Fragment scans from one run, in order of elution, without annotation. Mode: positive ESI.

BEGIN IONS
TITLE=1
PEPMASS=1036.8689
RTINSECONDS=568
264.2688 4
574.5565 11
592.5645 13
610.5779 3
1018.8619 100
1036.8652 72
END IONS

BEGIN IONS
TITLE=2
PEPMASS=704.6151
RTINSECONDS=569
184.0760 3
338.3815 4
426.4666 100
480.5531 10
481.5395 4
563.5279 7
606.5793 3
669.6625 3
687.6804 19
END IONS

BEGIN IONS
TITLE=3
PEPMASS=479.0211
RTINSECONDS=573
88.1130 100
89.1169 20
END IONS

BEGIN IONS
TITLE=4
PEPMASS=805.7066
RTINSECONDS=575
59.0630 14
143.1174 4
321.2151 5
407.3175 6
413.2618 13
414.2662 32
415.2782 14
480.5507 9
501.6807 4
620.5562 6
690.6453 100
745.5195 8
745.5864 9
745.6127 13
746.4821 4
747.7264 5
787.6675 4
788.6084 9
END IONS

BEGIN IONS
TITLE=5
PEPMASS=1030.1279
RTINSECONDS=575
264.2747 6
265.2683 3
438.4889 3
438.5044 11
480.5494 100
481.5547 7
594.5645 6
594.5867 9
611.6055 4
612.5803 8
612.6013 14
640.6104 7
935.5366 6
994.8326 4
1012.8807 53
1030.1346 23
END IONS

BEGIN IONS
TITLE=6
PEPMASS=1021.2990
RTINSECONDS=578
59.0632 3
239.2368 6
264.2680 12
265.2658 2
383.2741 4
401.2891 5
559.5628 3
576.5700 9
577.5705 5
594.6699 2
602.5801 8
603.5906 6
604.5999 4
620.6018 2
1002.8660 43
1003.8680 59
1018.6186 2
1021.3043 100
END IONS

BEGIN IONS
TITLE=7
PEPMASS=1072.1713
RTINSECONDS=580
480.5464 100
494.5687 11
522.5637 5
1013.9092 3
1053.8636 3
1053.9004 4
1054.8815 8
1054.9226 7
1072.1821 30
END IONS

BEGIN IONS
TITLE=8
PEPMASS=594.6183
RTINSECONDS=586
254.2874 1
282.3180 2
310.3481 3
338.3756 2
548.6103 40
576.6082 14
594.6210 100
END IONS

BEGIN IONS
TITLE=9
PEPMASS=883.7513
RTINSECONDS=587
59.0638 3
207.9976 1
493.5345 1
494.5701 1
495.5767 1
798.6692 15
823.5693 1
825.6875 1
839.6465 1
847.7870 1
848.7963 16
866.6284 1
883.7461 100
END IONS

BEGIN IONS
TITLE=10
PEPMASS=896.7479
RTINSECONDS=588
207.9973 3
465.3636 1
467.3750 5
483.3696 2
493.3891 2
506.5665 12
509.3892 1
549.4874 4
551.5032 3
577.5197 4
598.4888 4
599.4926 4
600.4996 2
601.5090 2
689.6382 2
711.6273 2
879.7318 5
896.7529 100
END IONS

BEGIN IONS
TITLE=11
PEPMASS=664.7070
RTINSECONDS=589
439.1987 6
440.2006 7
495.2678 13
496.2679 30
549.5045 5
551.3270 11
552.3322 36
606.6540 31
607.4045 3
608.3939 47
628.6067 3
629.5364 4
629.6575 3
646.6100 4
646.6311 4
646.6693 4
647.6697 11
664.6974 100
END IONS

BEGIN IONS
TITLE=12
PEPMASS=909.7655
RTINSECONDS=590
59.0630 4
814.3604 1
823.6849 1
824.6839 22
865.6741 1
909.7625 100
END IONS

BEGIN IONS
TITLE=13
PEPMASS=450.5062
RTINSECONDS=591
59.0639 11
60.0652 2
60.0837 3
88.1124 1
312.3606 1
340.3964 6
391.2814 1
433.3299 1
450.5036 100
END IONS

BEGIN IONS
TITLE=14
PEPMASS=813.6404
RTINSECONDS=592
184.0740 100
207.9967 6
264.2718 5
265.2682 4
606.5663 4
615.6173 3
628.5274 4
628.5479 8
633.6230 8
633.6620 3
795.6880 31
795.7410 5
END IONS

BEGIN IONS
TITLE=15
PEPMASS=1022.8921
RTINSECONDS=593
264.2715 7
292.2003 4
576.5713 4
598.5289 13
604.6045 15
1004.8861 100
1022.8906 69
END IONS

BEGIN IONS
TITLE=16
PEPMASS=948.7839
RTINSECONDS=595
381.3003 1
464.3781 1
491.3846 2
493.3925 12
503.4110 6
505.4222 3
509.3853 2
601.5174 4
602.5228 2
603.5345 12
679.5831 1
763.6617 4
785.6627 2
791.6616 1
792.6677 4
803.6763 1
803.7051 4
948.7833 100
END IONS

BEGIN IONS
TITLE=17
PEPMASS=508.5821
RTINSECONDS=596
57.0734 1
256.2995 5
284.3308 6
506.6810 1
506.9625 14
508.5790 100
END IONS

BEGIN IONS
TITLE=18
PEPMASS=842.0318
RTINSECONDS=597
184.0712 17
508.5879 100
509.5862 16
509.6091 14
510.5993 14
545.4404 7
571.4658 4
823.6841 9
823.8036 21
END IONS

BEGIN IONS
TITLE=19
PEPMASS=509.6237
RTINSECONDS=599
256.2995 28
257.3030 28
284.3305 28
285.3343 35
507.9630 100
END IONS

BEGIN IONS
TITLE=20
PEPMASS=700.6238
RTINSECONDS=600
143.0146 17
413.3090 31
508.5763 5
580.5200 3
580.5458 5
602.5077 4
683.5969 100
700.6241 74
END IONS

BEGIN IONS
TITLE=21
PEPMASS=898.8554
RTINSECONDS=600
508.5808 100
599.4992 4
600.5061 10
601.5099 11
881.7479 9
END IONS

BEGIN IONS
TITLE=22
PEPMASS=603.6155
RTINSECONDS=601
508.5637 6
508.5927 4
509.5865 100
END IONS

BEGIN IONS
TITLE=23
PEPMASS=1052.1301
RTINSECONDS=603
264.2674 5
508.5813 13
615.6287 3
632.6318 4
633.6350 7
1033.9181 100
1052.1376 13
END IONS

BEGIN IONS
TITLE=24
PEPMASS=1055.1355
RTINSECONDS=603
264.2704 3
265.2714 5
355.0703 3
508.5807 33
509.5822 43
510.5766 5
519.5505 13
536.5817 12
605.5406 4
633.6326 4
634.6465 3
636.6070 6
636.6245 3
654.6442 12
892.8664 4
1036.9012 32
1036.9359 55
1055.1392 100
END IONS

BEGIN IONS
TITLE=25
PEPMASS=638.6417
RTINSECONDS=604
95.0885 1
109.0990 1
123.1175 1
137.1314 1
151.1503 1
193.1960 1
263.2758 4
281.2834 8
282.3155 9
323.3310 14
534.6027 1
550.5855 4
578.5798 4
578.5999 4
606.6378 1
620.6292 21
620.6850 1
638.6441 100
END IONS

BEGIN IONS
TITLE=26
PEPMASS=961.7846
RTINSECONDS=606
59.0636 3
549.4971 3
841.6493 3
876.7124 19
901.6847 100
902.6791 7
903.7302 10
926.7797 5
944.7952 5
END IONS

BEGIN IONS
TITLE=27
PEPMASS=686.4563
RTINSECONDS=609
149.0229 36
167.0331 6
205.0861 9
279.1584 37
391.2860 100
431.1010 3
686.4569 17
END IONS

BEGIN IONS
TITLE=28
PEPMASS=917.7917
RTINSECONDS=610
88.1135 100
89.0722 6
89.1159 12
575.5123 4
613.4879 4
637.4050 4
641.4910 3
641.5197 4
830.6733 4
851.7116 10
857.7073 4
900.7525 4
END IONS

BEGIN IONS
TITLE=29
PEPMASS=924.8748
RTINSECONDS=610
287.2343 3
337.2744 3
339.2873 5
340.2888 4
534.5951 100
576.5034 6
577.5106 5
601.5154 21
602.5222 57
603.5229 60
623.5051 4
624.5075 19
625.5085 24
626.5201 16
627.5245 17
651.5262 4
653.5420 4
907.7626 46
END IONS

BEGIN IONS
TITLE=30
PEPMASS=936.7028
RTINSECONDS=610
851.7010 38
854.7305 4
878.7206 100
END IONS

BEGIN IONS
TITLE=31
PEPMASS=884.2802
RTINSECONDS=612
534.5948 1
563.5013 3
575.5143 1
579.8197 23
580.8291 22
581.8370 10
585.4885 1
587.4919 3
589.5262 1
599.4978 2
611.8762 18
612.8860 10
613.8762 2
613.9008 3
625.5218 1
867.7395 2
877.7263 8
884.2806 100
END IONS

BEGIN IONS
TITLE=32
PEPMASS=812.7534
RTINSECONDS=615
534.5969 100
627.5309 5
632.6301 6
794.6983 4
END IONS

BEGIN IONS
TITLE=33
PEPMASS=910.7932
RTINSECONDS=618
563.5006 4
589.5201 6
603.5366 2
606.8517 3
607.8524 3
611.8880 2
828.7036 61
893.7661 3
910.7811 100
END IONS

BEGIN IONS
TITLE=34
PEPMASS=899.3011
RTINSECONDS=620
203.1790 6
287.2383 9
313.2747 8
339.2876 6
575.5062 12
576.5081 7
577.5187 100
578.5215 63
599.5028 52
600.5045 36
601.5175 41
602.5216 26
603.5356 6
625.5128 34
626.5206 23
881.7559 21
882.7598 38
899.3013 8
END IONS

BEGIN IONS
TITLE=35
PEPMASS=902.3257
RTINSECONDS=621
578.5143 2
579.5306 3
580.5254 2
596.8561 3
597.8621 52
598.8729 4
600.5143 2
601.5062 5
602.5215 13
603.5282 6
604.5368 6
605.5491 3
612.8907 2
613.8962 24
614.8991 2
628.5256 2
884.7584 4
902.3229 100
END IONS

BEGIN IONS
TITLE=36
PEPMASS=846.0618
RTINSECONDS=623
184.0755 24
536.6154 100
537.6124 8
537.6570 6
547.4581 22
548.4716 11
549.4587 7
549.4959 13
573.4754 6
573.4991 6
575.5089 59
660.5939 6
660.6075 10
661.6053 42
661.6325 16
810.6911 18
828.6979 5
828.8401 9
END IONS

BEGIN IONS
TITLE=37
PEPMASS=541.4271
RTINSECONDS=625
284.3203 11
538.6168 100
538.8954 4
539.6263 4
END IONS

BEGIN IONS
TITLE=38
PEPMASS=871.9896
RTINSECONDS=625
184.0713 58
536.6047 17
537.6086 25
551.4894 19
551.5369 14
573.4854 53
575.4927 47
577.5189 13
592.6534 45
593.6444 13
593.6752 100
598.4984 25
599.5211 15
600.5027 27
601.5123 20
686.5881 14
687.6146 46
855.7710 24
END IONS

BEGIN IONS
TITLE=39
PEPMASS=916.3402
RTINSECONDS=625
610.8724 18
611.8771 85
612.8837 81
613.8896 51
614.8943 9
913.4081 3
916.3368 100
END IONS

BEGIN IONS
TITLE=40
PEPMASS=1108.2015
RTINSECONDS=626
536.6089 95
1089.9841 6
1108.1888 100
END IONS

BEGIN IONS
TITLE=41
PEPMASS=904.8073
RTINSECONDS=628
59.0640 1
579.5236 1
601.5247 1
602.5273 3
603.5234 10
604.5303 14
605.5358 12
606.5435 6
607.5509 3
630.5455 1
886.7732 1
887.7898 5
904.8150 100
END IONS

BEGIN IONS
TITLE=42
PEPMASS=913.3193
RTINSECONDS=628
607.8542 2
608.8620 25
609.8677 29
610.8731 23
611.8817 16
612.8846 11
613.8928 4
913.3198 100
END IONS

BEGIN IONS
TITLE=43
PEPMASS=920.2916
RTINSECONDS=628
613.8899 36
614.8954 92
615.8981 100
616.8990 5
END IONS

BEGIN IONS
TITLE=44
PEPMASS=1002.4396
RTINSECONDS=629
102.1292 13
103.0884 4
300.3237 10
301.3347 3
611.5303 10
613.8871 1
629.5547 1
653.5292 2
653.5604 9
868.7308 1
906.7433 6
920.2790 21
920.3130 19
985.0027 3
985.8069 4
1002.4429 100
END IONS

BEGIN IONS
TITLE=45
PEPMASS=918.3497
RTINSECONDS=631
612.8861 15
613.8913 90
614.8973 16
918.3505 100
END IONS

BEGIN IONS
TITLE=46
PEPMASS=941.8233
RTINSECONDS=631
59.0626 5
550.6323 6
551.6328 10
613.8879 1
856.7423 18
859.7688 1
881.7560 3
883.7643 2
941.8281 100
END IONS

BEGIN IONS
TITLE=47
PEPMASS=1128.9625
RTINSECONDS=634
551.5007 3
577.5193 11
850.7835 39
1128.9706 100
END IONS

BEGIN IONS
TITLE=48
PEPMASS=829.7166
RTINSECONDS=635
550.6323 27
551.6313 67
573.4803 2
829.7246 100
END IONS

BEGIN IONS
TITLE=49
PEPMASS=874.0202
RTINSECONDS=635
184.0729 100
185.0759 12
573.4774 15
574.4908 41
575.5031 70
576.4985 43
577.5270 30
600.4913 9
600.5201 14
601.5247 45
602.5340 44
603.5353 30
688.6153 12
688.6487 16
689.6371 55
689.6624 25
689.6884 9
856.7529 23
END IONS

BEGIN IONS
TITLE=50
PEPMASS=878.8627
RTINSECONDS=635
265.2525 3
576.5063 9
577.5166 56
578.5201 100
579.5226 97
580.5336 4
581.5361 4
603.5333 28
604.5361 75
605.5392 83
606.5522 6
607.5552 7
861.7803 13
875.9966 4
END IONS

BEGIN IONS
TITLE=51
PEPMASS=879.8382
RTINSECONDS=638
576.5085 7
577.5130 25
578.5203 64
579.5248 100
580.5286 79
581.5409 8
582.5411 6
603.5356 6
604.5367 31
605.5399 66
606.5446 56
607.5589 4
608.5593 4
862.7866 6
END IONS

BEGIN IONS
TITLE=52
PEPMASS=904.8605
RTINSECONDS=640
601.5227 4
602.5202 13
603.5300 40
604.5371 92
605.5403 100
606.5533 10
607.5553 13
887.7954 11
END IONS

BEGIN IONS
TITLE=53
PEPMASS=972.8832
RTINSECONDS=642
88.1128 7
356.3894 8
564.6414 2
577.5053 1
577.5268 2
579.5184 1
579.5471 1
580.5341 1
581.5424 1
603.5172 1
623.2740 1
694.7069 1
847.5675 2
856.7563 1
884.7601 1
885.7609 9
937.6880 1
972.8766 100
END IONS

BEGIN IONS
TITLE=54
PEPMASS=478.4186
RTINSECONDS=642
88.1132 100
337.2711 4
END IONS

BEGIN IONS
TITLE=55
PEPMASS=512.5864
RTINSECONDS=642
339.3792 5
340.3848 4
356.3870 21
357.3912 82
358.3948 100
END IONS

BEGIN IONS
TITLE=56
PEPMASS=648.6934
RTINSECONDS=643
252.2717 3
264.2687 17
282.2803 3
442.3164 1
564.6480 3
565.6532 4
592.3823 1
592.6262 1
618.6060 3
618.6393 2
630.6195 23
630.6727 1
646.6209 3
648.6987 100
END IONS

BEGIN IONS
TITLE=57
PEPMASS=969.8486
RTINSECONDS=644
59.0631 3
564.6321 13
565.6460 15
578.5390 4
579.6536 4
851.6069 4
882.7652 14
884.7705 85
909.7635 6
909.7911 5
909.8248 7
911.7916 6
969.8615 100
END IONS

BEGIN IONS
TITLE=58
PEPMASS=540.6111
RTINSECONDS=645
300.3241 36
301.3295 100
302.3315 69
END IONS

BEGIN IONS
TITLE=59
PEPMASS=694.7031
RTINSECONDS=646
323.3306 6
337.3449 5
370.3543 5
379.3919 9
579.5341 100
676.6973 21
694.7061 75
END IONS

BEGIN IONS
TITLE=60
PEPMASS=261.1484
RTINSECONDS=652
54.9892 5
98.9772 100
99.9799 3
99.9912 9
140.0010 36
141.0065 18
159.0296 12
159.9704 16
160.0525 16
220.0654 18
END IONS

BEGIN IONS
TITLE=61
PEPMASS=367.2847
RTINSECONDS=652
88.1137 100
89.1166 35
322.3120 5
END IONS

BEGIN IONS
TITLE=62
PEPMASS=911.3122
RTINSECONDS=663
605.5358 3
606.8539 20
607.8497 20
608.8625 13
609.8402 2
609.8740 14
610.8602 9
610.8882 5
611.8708 8
612.8712 3
612.9036 1
613.8823 5
829.6901 1
829.7102 4
829.7446 1
911.3042 100
END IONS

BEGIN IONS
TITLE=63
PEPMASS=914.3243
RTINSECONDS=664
592.6911 1
608.8574 2
609.8615 26
610.8696 30
611.8766 23
612.8812 12
613.8835 5
914.3248 100
END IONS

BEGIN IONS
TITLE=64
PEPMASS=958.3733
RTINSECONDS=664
59.0633 3
575.5073 6
592.6793 4
601.5111 8
601.5372 7
603.5214 4
603.5454 2
629.5562 3
631.5560 6
631.5820 2
657.5631 3
659.6008 24
659.6323 3
661.6093 19
685.5985 3
900.7873 3
941.8643 6
958.3740 100
END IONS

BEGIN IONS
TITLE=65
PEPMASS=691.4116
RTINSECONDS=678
301.1409 30
413.2653 100
691.4177 34
END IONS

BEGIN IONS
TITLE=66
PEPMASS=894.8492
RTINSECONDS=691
579.5308 27
607.5649 52
835.6173 2
894.8447 100
END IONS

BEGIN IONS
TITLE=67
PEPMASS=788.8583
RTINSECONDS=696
184.0724 16
339.2878 1
603.5363 14
728.7244 1
788.8572 100
END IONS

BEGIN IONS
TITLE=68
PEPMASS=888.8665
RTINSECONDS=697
533.5286 11
547.5427 3
559.5402 3
561.5584 6
589.5922 19
591.6073 3
603.6136 3
617.6231 50
703.6585 13
830.9095 2
871.8581 4
871.9207 2
888.8704 100
END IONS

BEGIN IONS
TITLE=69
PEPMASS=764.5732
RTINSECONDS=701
102.1282 8
184.0727 1
579.5342 18
607.3871 1
623.5054 3
663.4550 2
764.5759 100
END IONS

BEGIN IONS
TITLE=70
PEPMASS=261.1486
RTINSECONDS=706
82.9969 29
98.9777 100
99.9781 32
157.0267 30
159.0002 30
159.0206 51
159.9011 20
173.1035 32
201.0081 80
201.0562 57
201.1102 46
217.0829 12
242.9699 38
242.9772 25
261.1519 91
END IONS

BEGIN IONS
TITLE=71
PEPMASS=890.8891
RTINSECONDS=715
533.5281 6
535.5444 4
547.5438 8
561.5613 14
563.5704 2
575.5799 3
589.5959 3
591.6071 20
603.6063 3
605.6241 5
617.6196 14
619.6379 24
705.6639 2
803.5574 4
873.8608 4
873.9189 1
888.0520 1
890.8916 100
END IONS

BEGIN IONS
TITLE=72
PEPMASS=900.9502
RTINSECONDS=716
601.5178 10
603.5351 4
842.9020 100
900.9609 61
END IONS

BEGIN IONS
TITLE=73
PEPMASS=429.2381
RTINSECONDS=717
59.0633 2
88.1125 3
89.1179 1
219.0767 2
242.9692 2
248.9824 1
295.1871 2
324.9118 1
324.9648 3
341.0101 1
366.8916 1
367.9747 1
368.9224 1
369.0050 1
371.1644 10
383.3315 14
412.2965 1
429.2399 100
END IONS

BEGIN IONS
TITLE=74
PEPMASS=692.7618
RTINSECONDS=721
282.3148 5
286.3101 4
300.3258 8
301.1410 13
302.1435 9
328.3572 18
370.4042 6
412.4503 3
413.2657 29
414.2685 42
454.4994 6
496.5421 1
538.5879 3
577.5181 24
692.7637 100
END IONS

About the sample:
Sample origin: Mus musculus
Material: dorsal root ganglia
Treatment: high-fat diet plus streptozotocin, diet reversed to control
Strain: C57BL/6
Time: 24 weeks of age
Title: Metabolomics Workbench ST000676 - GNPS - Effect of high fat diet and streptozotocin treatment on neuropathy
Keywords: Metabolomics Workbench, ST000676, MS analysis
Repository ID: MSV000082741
